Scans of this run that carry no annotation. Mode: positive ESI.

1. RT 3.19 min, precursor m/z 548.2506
120.079,83 159.078,41 166.086,100 167.082,45 195.077,46 212.102,39 230.113,74 258.108,42
267.131,41 295.138,41

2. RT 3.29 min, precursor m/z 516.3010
157.132,32 159.076,43 185.164,79 187.069,100 189.121,42 201.122,46 213.157,77 229.118,41
328.185,78 399.224,39

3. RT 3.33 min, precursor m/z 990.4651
126.055,20 138.054,27 139.059,4 144.064,12 168.065,23 186.075,21 204.086,100 205.088,12
366.137,8 371.191,6

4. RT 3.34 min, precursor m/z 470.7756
115.087,25 129.103,43 136.075,26 147.111,26 199.180,100 226.116,35 227.172,57 229.155,24
262.139,34 373.169,24

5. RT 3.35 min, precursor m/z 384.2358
102.053,21 129.102,64 137.060,23 139.038,49 147.110,43 173.088,25 201.088,36 244.165,100
296.164,27 341.219,67

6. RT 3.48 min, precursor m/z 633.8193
110.071,22 159.075,31 171.111,12 187.070,38 187.107,100 188.108,11 211.143,9 300.154,21
355.170,13 371.194,10

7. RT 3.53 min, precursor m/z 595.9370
120.082,100 133.061,84 136.076,40 170.093,56 175.118,46 188.102,39 232.129,48 233.162,40
306.999,39 309.002,57

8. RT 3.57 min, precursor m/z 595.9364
133.060,44 185.165,50 187.108,45 213.159,62 232.131,33 243.132,39 296.197,59 307.003,60
308.999,100 314.209,72

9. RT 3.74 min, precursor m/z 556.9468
110.072,32 129.102,34 156.075,77 157.097,30 185.164,100 211.109,17 213.160,63 228.134,98
285.120,18 341.218,47

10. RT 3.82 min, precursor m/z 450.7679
120.081,87 129.103,76 159.111,64 175.119,60 187.108,82 215.137,100 219.149,74 255.145,50
352.198,56 369.225,64

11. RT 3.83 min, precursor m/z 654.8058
159.089,57 159.111,83 187.105,50 191.100,84 200.138,53 201.126,50 203.100,65 228.135,78
323.206,56 341.218,100

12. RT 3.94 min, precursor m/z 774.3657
136.074,66 223.105,33 235.108,100 306.146,42 353.155,32 375.163,26 391.164,29 424.206,26
597.270,28 774.360,39

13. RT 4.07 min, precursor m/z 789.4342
215.140,22 216.096,20 244.093,100 245.100,26 339.163,23 357.175,81 358.181,19 456.244,28
540.275,22 557.285,19

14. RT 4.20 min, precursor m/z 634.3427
129.099,24 136.076,71 185.161,21 197.129,29 213.122,31 215.137,79 229.150,27 243.133,100
279.135,70 356.215,77

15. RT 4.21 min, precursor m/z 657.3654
120.080,11 180.104,12 182.081,13 201.123,12 231.058,12 234.124,14 300.155,13 326.162,13
438.190,11 657.366,100

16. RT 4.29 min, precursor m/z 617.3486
110.070,44 156.075,39 187.143,42 197.124,36 201.123,37 215.137,59 233.148,51 244.129,66
272.122,100 540.004,51

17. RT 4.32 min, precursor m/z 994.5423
195.112,5 227.173,4 574.272,5 671.322,14 672.326,7 768.377,100 769.380,40 770.381,9
994.542,20

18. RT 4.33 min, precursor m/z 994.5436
126.056,5 195.111,5 508.239,4 574.271,7 671.323,16 672.329,5 768.377,100 769.378,38
770.381,13 994.543,18

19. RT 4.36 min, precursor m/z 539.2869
120.079,51 136.075,42 159.112,40 169.131,87 180.101,82 182.100,45 183.145,40 199.179,42
217.135,100 245.132,42

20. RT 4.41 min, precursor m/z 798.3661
136.075,30 157.097,11 185.091,14 247.128,11 300.119,29 334.160,14 431.213,100 432.217,27
594.278,13 595.274,8

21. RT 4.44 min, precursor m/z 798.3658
136.075,38 137.077,12 185.089,36 247.124,14 300.117,30 343.197,12 413.204,13 431.214,100
432.216,23 594.274,15

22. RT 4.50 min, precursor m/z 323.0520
138.090,18 164.069,39 179.091,19 216.097,33 229.134,43 230.116,29 257.129,62 258.113,100
259.111,27 259.135,18

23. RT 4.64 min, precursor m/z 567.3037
129.102,12 133.086,14 136.075,16 180.100,20 244.163,16 349.181,13 564.288,30 564.787,38
565.291,22 567.297,100

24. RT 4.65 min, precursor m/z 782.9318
129.101,26 158.093,38 186.086,100 227.102,48 301.113,74 414.198,28 457.266,55 458.265,28
542.252,28 683.358,39

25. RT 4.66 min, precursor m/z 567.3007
120.078,29 133.086,22 136.075,42 166.086,27 180.100,34 187.144,26 564.294,45 564.792,42
565.292,47 567.297,100

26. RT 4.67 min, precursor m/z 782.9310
186.087,100 199.108,30 227.102,46 231.170,30 284.086,33 301.112,61 340.183,29 415.255,44
457.263,66 641.325,32

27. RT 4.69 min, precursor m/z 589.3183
120.079,18 133.085,12 136.076,11 194.027,15 215.137,14 229.152,13 586.301,32 586.805,33
587.802,16 589.311,100

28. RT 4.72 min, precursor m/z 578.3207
129.105,45 136.073,69 180.101,45 187.143,46 199.179,58 201.120,80 215.138,100 303.172,38
393.209,64 437.233,40

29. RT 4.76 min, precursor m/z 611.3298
133.085,15 180.101,12 261.128,9 344.166,13 349.186,10 437.229,13 608.316,39 608.818,20
609.316,17 611.325,100

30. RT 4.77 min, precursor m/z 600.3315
133.084,100 136.076,80 155.068,46 180.102,51 201.122,54 215.137,52 229.154,56 261.131,47
350.189,47 437.230,47

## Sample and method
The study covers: Homo sapiens, Rattus norvegicus
Instrument: maXis
Preparation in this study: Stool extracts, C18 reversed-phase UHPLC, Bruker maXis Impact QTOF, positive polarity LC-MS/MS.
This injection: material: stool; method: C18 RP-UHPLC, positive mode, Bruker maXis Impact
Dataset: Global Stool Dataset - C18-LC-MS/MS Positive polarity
